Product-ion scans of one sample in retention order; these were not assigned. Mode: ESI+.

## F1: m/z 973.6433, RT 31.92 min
221.201 <3071>, 265.275 <5933>, 283.325 <1445>, 309.245 <8896>, 311.239 <1985>, 339.267 <6792>, 353.379 <6963>, 383.245 <9668>, 384.413 <1304>, 397.178 <5898>, 425.384 <2659>, 441.270 <4314>, 469.414 <1317>, 485.475 <6636>, 513.506 <1411>, 529.250 <3301>, 530.323 <1975>, 559.403 <2052>, 573.399 <5762>, 603.899 <1885>, 617.367 <4917>, 621.496 <3289>, 647.348 <2458>, 661.203 <1299>, 665.777 <2155>, 709.721 <2070>, 723.571 <8647>, 724.540 <3247>, 753.686 <2905>, 823.531 <1343>, 841.518 <2593>, 867.671 <1401>, 885.699 <10000>, 886.684 <3484>, 929.565 <8398>, 930.585 <2703>

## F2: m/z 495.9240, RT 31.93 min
133.165 <602>, 177.160 <551>, 199.175 <676>, 221.250 <2246>, 243.301 <931>, 251.782 <1132>, 265.142 <1013>, 273.832 <1130>, 309.240 <400>, 317.705 <239>, 353.373 <464>, 354.780 <349>, 362.442 <10000>, 363.368 <372>, 370.960 <8252>, 371.805 <238>, 376.985 <246>, 383.295 <475>, 398.784 <271>, 452.092 <247>, 473.877 <265>, 476.375 <394>, 487.329 <527>

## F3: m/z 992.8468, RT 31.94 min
265.196 <335>, 309.276 <452>, 339.336 <412>, 353.311 <402>, 383.199 <382>, 397.263 <343>, 441.321 <303>, 485.419 <293>, 529.448 <212>, 573.467 <202>, 723.526 <378>, 885.810 <202>, 929.651 <224>, 973.706 <10000>, 974.722 <5552>, 975.709 <2161>, 976.790 <512>

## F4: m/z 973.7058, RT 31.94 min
221.184 <3450>, 223.222 <1578>, 265.322 <4307>, 295.324 <1735>, 309.208 <5645>, 311.323 <1907>, 339.364 <6177>, 353.204 <6548>, 383.419 <7075>, 397.353 <4216>, 399.434 <987>, 441.434 <3384>, 471.400 <1432>, 485.443 <5493>, 529.328 <4497>, 530.470 <1113>, 559.480 <1422>, 573.391 <2812>, 577.682 <1720>, 617.421 <1249>, 621.584 <1420>, 635.589 <1429>, 647.586 <1786>, 665.711 <1213>, 709.524 <2512>, 710.482 <1121>, 723.501 <10000>, 735.493 <1155>, 753.613 <1251>, 797.812 <1589>, 823.343 <1240>, 841.686 <2308>, 885.647 <7139>, 886.754 <1416>, 929.760 <6475>, 930.781 <1373>

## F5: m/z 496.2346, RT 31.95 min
111.129 <225>, 133.073 <925>, 177.215 <927>, 207.831 <967>, 221.277 <3013>, 229.775 <3459>, 243.157 <790>, 243.867 <262>, 252.319 <244>, 265.171 <1263>, 273.869 <1381>, 309.338 <470>, 318.308 <243>, 339.301 <637>, 340.339 <355>, 353.307 <445>, 354.880 <921>, 363.397 <970>, 370.957 <10000>, 371.993 <678>, 376.660 <240>, 383.408 <363>, 398.787 <369>, 452.235 <242>, 459.342 <295>, 474.286 <305>, 476.286 <495>, 477.410 <225>, 479.504 <273>, 487.499 <927>

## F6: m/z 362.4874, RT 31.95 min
134.147 <226>, 177.197 <10000>, 178.169 <394>, 219.122 <356>, 265.288 <8369>, 287.047 <728>, 287.943 <353>, 296.212 <491>, 310.278 <592>, 315.733 <648>, 318.352 <5698>, 340.385 <3088>

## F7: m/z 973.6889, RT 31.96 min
221.260 <1694>, 265.265 <4041>, 295.355 <2061>, 309.312 <4861>, 311.355 <1168>, 337.311 <1371>, 339.406 <6074>, 353.426 <4546>, 355.317 <1421>, 381.218 <1493>, 383.257 <3721>, 397.341 <7842>, 427.453 <1237>, 441.426 <4084>, 485.388 <3718>, 515.481 <1434>, 529.408 <2046>, 573.448 <2703>, 603.476 <1313>, 617.308 <1515>, 621.556 <1151>, 647.538 <1824>, 665.622 <2351>, 709.611 <1445>, 710.621 <1279>, 723.482 <10000>, 724.546 <2573>, 753.755 <3262>, 823.579 <1366>, 841.596 <2385>, 842.708 <1782>, 885.698 <6509>, 886.839 <1183>, 929.564 <4744>, 930.691 <1605>, 955.565 <1504>

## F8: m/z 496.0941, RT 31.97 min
133.127 <697>, 177.195 <748>, 199.209 <667>, 207.759 <888>, 221.229 <2764>, 243.232 <1204>, 265.185 <1149>, 274.227 <279>, 309.243 <341>, 317.998 <380>, 339.257 <316>, 353.160 <597>, 354.911 <950>, 362.338 <10000>, 362.981 <2668>, 370.926 <9023>, 376.836 <275>, 383.221 <417>, 459.477 <291>, 474.150 <296>, 476.307 <517>, 487.561 <641>

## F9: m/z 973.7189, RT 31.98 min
221.171 <4312>, 265.157 <4932>, 309.231 <6987>, 311.241 <1769>, 339.352 <8774>, 340.395 <2065>, 353.302 <8315>, 371.328 <1841>, 383.271 <4878>, 397.272 <5928>, 399.272 <1714>, 440.757 <2408>, 441.444 <6353>, 485.401 <5156>, 529.257 <5024>, 547.512 <1556>, 559.007 <1798>, 573.492 <2910>, 577.776 <1530>, 617.377 <1764>, 621.667 <2920>, 661.511 <2246>, 679.501 <1566>, 705.529 <1694>, 723.536 <10000>, 724.593 <1898>, 735.337 <3708>, 753.524 <3201>, 779.054 <1719>, 797.558 <1705>, 841.721 <2311>, 885.674 <7456>, 886.729 <2776>, 929.647 <9233>, 930.745 <2090>, 955.704 <4207>

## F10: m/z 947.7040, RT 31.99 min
221.242 <4421>, 265.224 <6157>, 309.340 <5103>, 313.377 <9736>, 353.162 <7095>, 354.238 <1411>, 355.355 <1017>, 357.276 <10000>, 397.245 <4192>, 399.365 <1223>, 441.328 <5112>, 445.214 <1186>, 485.346 <2471>, 487.536 <1069>, 529.423 <4248>, 533.190 <1210>, 551.594 <1777>, 573.433 <3042>, 595.720 <1181>, 617.501 <1853>, 621.617 <1084>, 635.504 <1243>, 639.739 <1539>, 665.291 <1909>, 683.616 <1700>, 709.355 <2747>, 723.625 <9399>, 753.393 <2238>, 771.553 <1970>, 797.387 <1348>, 815.674 <2111>, 841.514 <1458>, 859.726 <6284>, 860.596 <2874>, 903.731 <8330>, 930.714 <1057>

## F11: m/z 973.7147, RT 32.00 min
221.238 <2334>, 265.262 <5703>, 267.301 <2274>, 295.301 <2800>, 309.206 <5034>, 339.355 <7070>, 340.371 <1346>, 353.344 <5200>, 383.325 <7695>, 397.443 <3030>, 441.291 <7676>, 471.424 <1362>, 485.471 <5278>, 513.560 <1796>, 515.432 <1520>, 529.429 <3445>, 559.273 <2844>, 573.441 <2000>, 577.622 <2318>, 603.405 <1383>, 617.615 <2947>, 621.615 <2457>, 647.542 <2651>, 661.413 <1914>, 691.392 <2832>, 705.561 <2460>, 709.508 <1512>, 723.507 <10000>, 753.640 <3245>, 841.637 <2659>, 842.522 <1830>, 867.447 <1530>, 885.737 <6167>, 929.681 <9136>, 930.712 <2419>, 955.619 <1384>

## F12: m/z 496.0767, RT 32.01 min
133.151 <724>, 177.160 <759>, 199.143 <828>, 221.277 <2343>, 230.279 <531>, 251.768 <919>, 265.255 <1057>, 273.837 <1287>, 287.023 <255>, 295.938 <291>, 309.144 <325>, 318.330 <232>, 339.317 <451>, 353.220 <479>, 354.952 <845>, 362.421 <10000>, 363.393 <356>, 370.902 <8462>, 371.866 <219>, 376.913 <284>, 383.392 <343>, 398.931 <357>, 452.163 <403>, 474.104 <382>, 476.458 <518>, 487.287 <480>

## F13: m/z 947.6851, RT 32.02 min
221.000 <3762>, 223.171 <1732>, 265.273 <5024>, 309.384 <4399>, 313.282 <7686>, 353.180 <3933>, 356.801 <1858>, 357.433 <7959>, 358.418 <1226>, 397.339 <7065>, 441.256 <4548>, 445.529 <1331>, 485.385 <3601>, 529.375 <3452>, 573.393 <2664>, 577.400 <1975>, 595.523 <1265>, 617.457 <2727>, 635.531 <1174>, 639.600 <2795>, 665.426 <1167>, 705.431 <1105>, 709.513 <2075>, 723.519 <10000>, 724.478 <1656>, 727.634 <1404>, 753.560 <1384>, 771.659 <1866>, 815.662 <3203>, 841.610 <1494>, 859.689 <7129>, 860.749 <2295>, 885.656 <1138>, 903.650 <5322>, 904.751 <2571>, 929.805 <1205>

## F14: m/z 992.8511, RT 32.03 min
221.227 <265>, 265.153 <396>, 309.166 <392>, 339.375 <353>, 353.359 <353>, 383.303 <341>, 397.289 <287>, 441.335 <239>, 485.400 <269>, 529.287 <208>, 723.474 <372>, 973.734 <10000>, 974.713 <5112>, 975.758 <2191>, 976.804 <399>

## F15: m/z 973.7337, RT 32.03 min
221.225 <3596>, 265.242 <4287>, 278.132 <1730>, 309.342 <7129>, 337.397 <2061>, 339.365 <7490>, 353.324 <5464>, 381.426 <1582>, 383.351 <6299>, 397.302 <6968>, 426.899 <2012>, 441.364 <3699>, 469.511 <1351>, 471.108 <1501>, 485.366 <3037>, 529.353 <6299>, 533.443 <1556>, 559.417 <2262>, 573.477 <3669>, 603.587 <1765>, 617.198 <3577>, 621.640 <4104>, 665.519 <5576>, 709.633 <3477>, 723.554 <8970>, 724.565 <1951>, 753.560 <1490>, 797.546 <3076>, 823.553 <1830>, 841.674 <3379>, 867.047 <1565>, 867.689 <1508>, 885.637 <6826>, 886.658 <3135>, 929.607 <10000>, 930.708 <2000>

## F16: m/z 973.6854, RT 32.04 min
221.212 <2673>, 265.306 <3608>, 275.285 <1451>, 309.306 <6558>, 311.322 <1426>, 337.385 <2954>, 339.333 <6753>, 340.284 <1378>, 353.358 <6729>, 355.186 <1302>, 381.362 <2737>, 383.361 <4746>, 397.223 <4731>, 427.032 <1627>, 441.270 <3247>, 471.523 <1359>, 529.410 <3604>, 530.644 <1467>, 573.378 <4678>, 617.366 <4172>, 621.631 <2097>, 635.635 <1772>, 647.532 <1926>, 665.721 <1818>, 691.479 <2383>, 705.717 <1307>, 709.603 <2876>, 723.456 <10000>, 724.447 <1461>, 735.385 <1462>, 779.318 <2817>, 841.824 <1975>, 885.715 <5020>, 886.668 <3730>, 929.744 <6943>, 930.724 <1326>

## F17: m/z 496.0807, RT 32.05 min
111.112 <216>, 133.136 <650>, 199.141 <413>, 221.270 <1769>, 243.234 <801>, 251.806 <974>, 265.251 <1177>, 273.746 <1247>, 309.267 <413>, 339.370 <336>, 353.379 <346>, 354.736 <462>, 362.439 <10000>, 363.422 <207>, 370.941 <7725>, 371.859 <289>, 376.803 <420>, 383.333 <281>, 398.660 <443>, 451.984 <377>, 459.343 <235>, 474.071 <383>, 476.425 <308>, 487.297 <413>

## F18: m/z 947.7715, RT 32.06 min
221.215 <3218>, 265.213 <4482>, 309.346 <4878>, 313.342 <6851>, 353.411 <5366>, 355.246 <1401>, 357.239 <8540>, 358.322 <2488>, 397.281 <2372>, 399.350 <1124>, 400.304 <1104>, 441.362 <4949>, 443.421 <1284>, 485.330 <4768>, 529.450 <3323>, 573.470 <2191>, 577.320 <1520>, 595.379 <1091>, 617.429 <1522>, 635.541 <1625>, 639.486 <2075>, 640.731 <1254>, 661.435 <2113>, 683.481 <1212>, 709.389 <1316>, 723.547 <10000>, 724.620 <2372>, 727.617 <1473>, 771.688 <1520>, 772.776 <1105>, 841.348 <1451>, 859.539 <4458>, 860.793 <1836>, 903.674 <7817>, 904.742 <2761>, 929.593 <1593>

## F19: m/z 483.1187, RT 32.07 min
133.087 <740>, 177.145 <726>, 221.267 <1837>, 229.755 <1643>, 251.860 <811>, 265.138 <1016>, 273.856 <764>, 287.183 <366>, 295.727 <241>, 309.384 <241>, 313.289 <631>, 319.898 <828>, 341.971 <1929>, 353.118 <320>, 357.387 <739>, 362.434 <10000>, 364.435 <254>, 370.925 <5576>, 371.794 <261>, 375.331 <302>, 386.047 <488>, 439.030 <482>, 459.350 <666>, 460.718 <527>, 461.552 <297>, 474.478 <2321>

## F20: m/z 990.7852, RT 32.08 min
221.247 <223>, 265.277 <414>, 309.314 <565>, 339.274 <488>, 353.261 <453>, 383.271 <451>, 397.270 <430>, 441.323 <391>, 485.304 <339>, 529.460 <249>, 617.442 <206>, 723.580 <477>, 885.576 <313>, 929.820 <307>, 971.688 <300>, 973.079 <1249>, 973.686 <10000>, 974.644 <5229>

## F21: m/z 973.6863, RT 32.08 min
219.154 <1838>, 221.225 <2791>, 265.167 <3577>, 293.173 <1620>, 311.279 <1536>, 339.274 <8003>, 353.249 <5547>, 381.393 <1311>, 383.240 <5229>, 397.324 <6880>, 425.404 <2069>, 441.404 <4714>, 469.700 <1547>, 485.424 <3721>, 515.598 <1458>, 529.382 <5742>, 573.469 <3542>, 601.364 <1863>, 617.513 <2876>, 635.498 <2075>, 647.545 <2588>, 665.387 <1709>, 705.510 <1920>, 709.673 <1199>, 723.470 <10000>, 724.442 <1580>, 735.609 <1757>, 753.268 <2402>, 797.845 <2317>, 823.596 <1223>, 841.532 <1532>, 867.640 <2131>, 885.762 <8369>, 886.684 <1360>, 929.689 <7168>, 930.848 <1470>

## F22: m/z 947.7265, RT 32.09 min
221.188 <1924>, 223.194 <1727>, 265.262 <5327>, 309.318 <6670>, 311.356 <1550>, 313.215 <9048>, 353.186 <4285>, 357.342 <9927>, 358.356 <1406>, 397.200 <4885>, 401.164 <1100>, 441.442 <5420>, 445.352 <1381>, 485.272 <5083>, 487.482 <1196>, 489.262 <1882>, 529.407 <3811>, 551.688 <977>, 573.444 <2313>, 577.352 <1598>, 595.466 <1848>, 617.520 <2402>, 621.551 <1815>, 665.457 <1774>, 683.709 <1431>, 705.365 <1089>, 709.636 <3013>, 723.611 <10000>, 724.536 <2144>, 815.416 <2241>, 816.373 <1620>, 841.456 <2559>, 859.628 <6372>, 860.845 <1627>, 903.818 <8706>, 904.702 <2778>

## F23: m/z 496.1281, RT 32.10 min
111.146 <255>, 133.114 <679>, 177.177 <685>, 199.247 <780>, 207.763 <575>, 221.246 <2406>, 229.739 <2007>, 251.730 <707>, 265.146 <735>, 274.313 <294>, 318.219 <263>, 339.262 <391>, 353.135 <419>, 354.962 <662>, 362.430 <10000>, 363.386 <435>, 370.732 <5449>, 371.431 <1768>, 383.386 <366>, 398.829 <303>, 459.387 <299>, 474.220 <369>, 476.555 <253>, 487.510 <814>

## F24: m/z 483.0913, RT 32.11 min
177.125 <668>, 207.761 <418>, 221.244 <1857>, 229.753 <1602>, 243.283 <1215>, 265.278 <791>, 273.792 <1000>, 287.113 <223>, 295.769 <212>, 309.236 <375>, 313.351 <837>, 319.784 <527>, 341.829 <1476>, 353.292 <314>, 357.255 <994>, 358.424 <297>, 362.434 <10000>, 370.944 <5415>, 371.894 <353>, 375.373 <270>, 385.766 <333>, 439.061 <629>, 459.267 <654>, 460.317 <221>, 461.101 <659>, 474.265 <1448>, 475.107 <403>

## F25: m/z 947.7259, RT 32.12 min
221.221 <4690>, 265.271 <4141>, 309.334 <6333>, 313.346 <7632>, 353.243 <6484>, 357.366 <10000>, 358.378 <2051>, 397.448 <3958>, 399.367 <1886>, 441.354 <4768>, 485.308 <5430>, 487.330 <1080>, 489.253 <1263>, 529.404 <4404>, 533.230 <1443>, 573.471 <2935>, 595.556 <1205>, 617.364 <1837>, 621.314 <2281>, 635.583 <2493>, 639.545 <1095>, 661.480 <1659>, 683.518 <2793>, 709.543 <1344>, 723.640 <9707>, 724.558 <1783>, 727.678 <2231>, 771.542 <1271>, 797.562 <1093>, 815.723 <1818>, 841.801 <2620>, 859.718 <5938>, 860.618 <1382>, 903.682 <7827>, 904.562 <1318>, 929.906 <1324>

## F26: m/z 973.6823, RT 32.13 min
221.092 <3230>, 265.231 <5127>, 267.214 <1556>, 283.336 <1283>, 295.369 <2585>, 309.160 <5396>, 353.355 <5820>, 355.411 <1519>, 381.457 <2075>, 383.232 <5088>, 397.346 <6353>, 425.385 <1260>, 441.334 <5063>, 485.454 <5620>, 513.553 <1489>, 529.328 <5640>, 559.701 <1442>, 573.533 <3013>, 603.305 <1805>, 617.549 <2581>, 635.710 <1477>, 647.085 <1584>, 661.299 <1906>, 665.647 <2024>, 705.365 <1461>, 709.540 <1843>, 723.593 <10000>, 724.516 <3074>, 753.636 <1373>, 779.747 <2391>, 841.918 <2200>, 867.372 <1639>, 885.820 <3608>, 886.622 <2483>, 929.670 <7910>, 930.800 <2534>

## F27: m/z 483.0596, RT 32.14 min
133.166 <801>, 177.103 <758>, 199.256 <809>, 221.251 <2129>, 229.751 <1268>, 251.768 <1025>, 265.293 <1085>, 273.715 <847>, 309.178 <433>, 313.345 <718>, 319.885 <602>, 341.984 <1490>, 353.263 <472>, 357.272 <996>, 358.366 <219>, 362.428 <10000>, 370.932 <6011>, 385.815 <344>, 439.121 <483>, 459.361 <635>, 460.828 <708>, 461.484 <214>, 474.476 <1973>

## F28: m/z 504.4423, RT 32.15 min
273.821 <279>, 371.053 <1055>, 495.881 <10000>, 496.594 <5098>

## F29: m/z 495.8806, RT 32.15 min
111.143 <296>, 133.127 <693>, 177.093 <716>, 199.223 <790>, 221.240 <2515>, 230.292 <314>, 243.232 <1188>, 251.808 <814>, 265.160 <1060>, 273.778 <1411>, 309.174 <534>, 317.730 <280>, 339.304 <427>, 353.377 <285>, 354.763 <943>, 362.381 <10000>, 363.386 <229>, 370.962 <8643>, 371.964 <333>, 376.974 <328>, 383.407 <276>, 398.894 <391>, 452.034 <339>, 474.231 <569>, 476.499 <227>, 487.381 <823>

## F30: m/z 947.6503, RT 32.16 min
219.214 <925>, 221.230 <3230>, 265.242 <5703>, 283.199 <1142>, 309.373 <6523>, 313.317 <7290>, 314.317 <1125>, 353.382 <8516>, 357.234 <9629>, 358.046 <950>, 397.372 <5737>, 399.259 <1368>, 441.283 <5073>, 445.162 <974>, 485.421 <7129>, 489.124 <1110>, 529.395 <5596>, 551.434 <1013>, 573.409 <1425>, 595.574 <2233>, 617.535 <3071>, 621.243 <1407>, 635.422 <2788>, 639.590 <1598>, 640.258 <917>, 665.212 <1160>, 683.415 <2349>, 723.487 <10000>, 724.503 <2903>, 727.705 <2427>, 771.646 <1405>, 815.638 <1054>, 841.654 <1364>, 859.836 <4451>, 903.750 <7412>, 904.847 <2649>

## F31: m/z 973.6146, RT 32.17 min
221.192 <5474>, 265.214 <5625>, 267.193 <4954>, 295.357 <2458>, 309.258 <5649>, 311.318 <1912>, 339.393 <7407>, 353.304 <7676>, 383.354 <3838>, 397.264 <6870>, 441.414 <5171>, 485.367 <5630>, 515.080 <2612>, 529.390 <4653>, 558.680 <1791>, 573.450 <3843>, 577.410 <2114>, 617.408 <2993>, 621.705 <2301>, 635.409 <2238>, 661.503 <2136>, 665.415 <2235>, 691.555 <1947>, 709.452 <1786>, 723.557 <10000>, 724.570 <2710>, 735.308 <1969>, 753.654 <2747>, 797.772 <1709>, 841.724 <2181>, 867.398 <3040>, 885.633 <6138>, 886.807 <2551>, 929.630 <8691>, 930.702 <3086>, 955.250 <1740>

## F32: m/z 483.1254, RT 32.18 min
133.135 <904>, 155.202 <220>, 177.157 <691>, 199.177 <446>, 221.236 <1887>, 243.258 <1012>, 265.335 <1054>, 273.778 <676>, 295.694 <233>, 309.221 <402>, 313.305 <836>, 319.924 <676>, 341.954 <1560>, 357.216 <920>, 362.433 <10000>, 370.943 <5479>, 371.964 <255>, 375.433 <247>, 385.901 <604>, 397.265 <237>, 439.099 <426>, 459.366 <530>, 460.464 <285>, 461.149 <403>

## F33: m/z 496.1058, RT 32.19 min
133.070 <690>, 177.193 <771>, 221.168 <1887>, 221.867 <299>, 243.144 <663>, 252.307 <211>, 265.251 <905>, 273.730 <1283>, 309.270 <416>, 339.264 <361>, 353.217 <458>, 355.069 <627>, 362.402 <10000>, 370.772 <5078>, 376.841 <253>, 383.334 <248>, 398.732 <373>, 473.946 <302>, 476.356 <301>, 487.482 <651>

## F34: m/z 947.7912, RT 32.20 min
221.249 <4365>, 265.236 <6172>, 309.250 <5303>, 311.138 <2637>, 313.341 <7383>, 353.294 <6821>, 357.331 <9746>, 397.347 <4722>, 399.334 <1520>, 441.326 <4202>, 485.382 <4890>, 529.347 <3391>, 533.353 <1284>, 551.597 <1780>, 573.404 <2939>, 595.651 <2537>, 617.352 <2517>, 621.323 <1404>, 635.447 <2432>, 639.550 <3972>, 661.478 <1251>, 665.606 <1583>, 683.583 <1792>, 684.253 <1285>, 723.502 <10000>, 724.572 <1863>, 727.727 <1490>, 753.359 <2408>, 771.397 <1659>, 772.722 <1716>, 815.740 <1949>, 859.655 <7437>, 860.723 <2325>, 903.177 <1416>, 903.789 <7070>, 904.714 <2810>

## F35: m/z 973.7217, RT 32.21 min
219.129 <1528>, 221.263 <2419>, 265.161 <4951>, 309.228 <7549>, 337.415 <1622>, 339.379 <4866>, 353.276 <6860>, 383.319 <5972>, 384.475 <1965>, 397.221 <2300>, 425.392 <1996>, 441.420 <3635>, 471.439 <3027>, 485.372 <5840>, 515.346 <2435>, 529.602 <2238>, 573.391 <3125>, 577.515 <1595>, 617.293 <2461>, 621.716 <1406>, 635.599 <2461>, 647.658 <2756>, 661.791 <1571>, 665.438 <1399>, 709.545 <1682>, 723.567 <10000>, 753.769 <1929>, 797.763 <2578>, 823.544 <1912>, 841.814 <2849>, 883.611 <1497>, 885.646 <6997>, 886.916 <1439>, 929.681 <5952>, 930.756 <3408>, 953.571 <1681>

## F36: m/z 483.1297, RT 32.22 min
133.161 <833>, 177.208 <719>, 199.154 <601>, 221.144 <1659>, 229.852 <1254>, 243.140 <837>, 252.306 <222>, 265.258 <1128>, 287.204 <261>, 309.251 <302>, 313.264 <779>, 319.987 <745>, 341.961 <1749>, 353.158 <304>, 357.326 <928>, 362.438 <10000>, 370.801 <4348>, 371.415 <1526>, 385.784 <320>, 438.939 <380>, 459.383 <826>, 460.777 <726>, 474.573 <1738>, 476.377 <224>

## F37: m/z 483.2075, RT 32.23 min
133.078 <970>, 177.175 <984>, 207.770 <637>, 229.801 <1432>, 243.153 <797>, 243.767 <275>, 265.297 <916>, 295.790 <211>, 309.200 <469>, 313.317 <904>, 318.033 <239>, 319.717 <503>, 338.339 <858>, 341.988 <1697>, 353.267 <353>, 357.320 <828>, 362.435 <10000>, 364.418 <225>, 370.772 <4478>, 384.292 <4209>, 439.090 <667>, 459.379 <550>, 460.771 <450>, 461.547 <327>, 474.480 <2183>, 476.129 <352>

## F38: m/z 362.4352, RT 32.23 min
124.104 <230>, 155.112 <850>, 177.148 <3298>, 199.194 <4358>, 221.219 <10000>, 243.247 <3835>, 265.249 <2490>, 309.992 <209>, 318.382 <1649>, 319.881 <316>

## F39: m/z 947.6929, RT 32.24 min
221.237 <1643>, 265.197 <6558>, 309.363 <3931>, 310.372 <821>, 311.170 <1334>, 313.305 <7134>, 353.268 <5884>, 357.209 <10000>, 358.273 <1224>, 397.374 <4817>, 400.833 <833>, 441.404 <4570>, 485.229 <2576>, 486.357 <863>, 529.367 <2441>, 533.222 <847>, 573.410 <1608>, 595.439 <1455>, 617.515 <1481>, 635.548 <1360>, 639.688 <831>, 661.428 <1937>, 665.417 <1009>, 666.262 <879>, 705.211 <861>, 723.530 <5664>, 724.574 <1354>, 771.672 <1652>, 772.735 <1073>, 815.669 <2426>, 816.659 <1436>, 859.571 <4548>, 860.657 <1450>, 884.803 <1193>, 903.623 <9849>, 904.732 <1489>

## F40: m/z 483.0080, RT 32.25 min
133.087 <815>, 177.145 <783>, 207.794 <399>, 221.218 <1747>, 229.776 <1339>, 243.209 <709>, 265.250 <1050>, 269.317 <206>, 295.845 <214>, 309.337 <249>, 313.379 <804>, 317.973 <275>, 319.850 <672>, 341.976 <1672>, 353.087 <404>, 357.358 <804>, 358.399 <246>, 362.422 <10000>, 370.766 <4460>, 371.405 <1581>, 385.815 <305>, 439.187 <359>, 459.354 <523>, 460.782 <687>, 461.548 <252>, 474.533 <1791>, 476.220 <267>

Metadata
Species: Natrarchaeobius haloalkaliphilus
Acquired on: LTQ XL
Material: archaeal biomass lipid extract
Setting: hypersaline lake isolate
Dataset: Lipidome of archaea From Hypersaline Lakes2
Keywords: amylolytic natronoarchaea, sulfur-respiring haloarchaea, hypersaline lakes, lipids, archaea
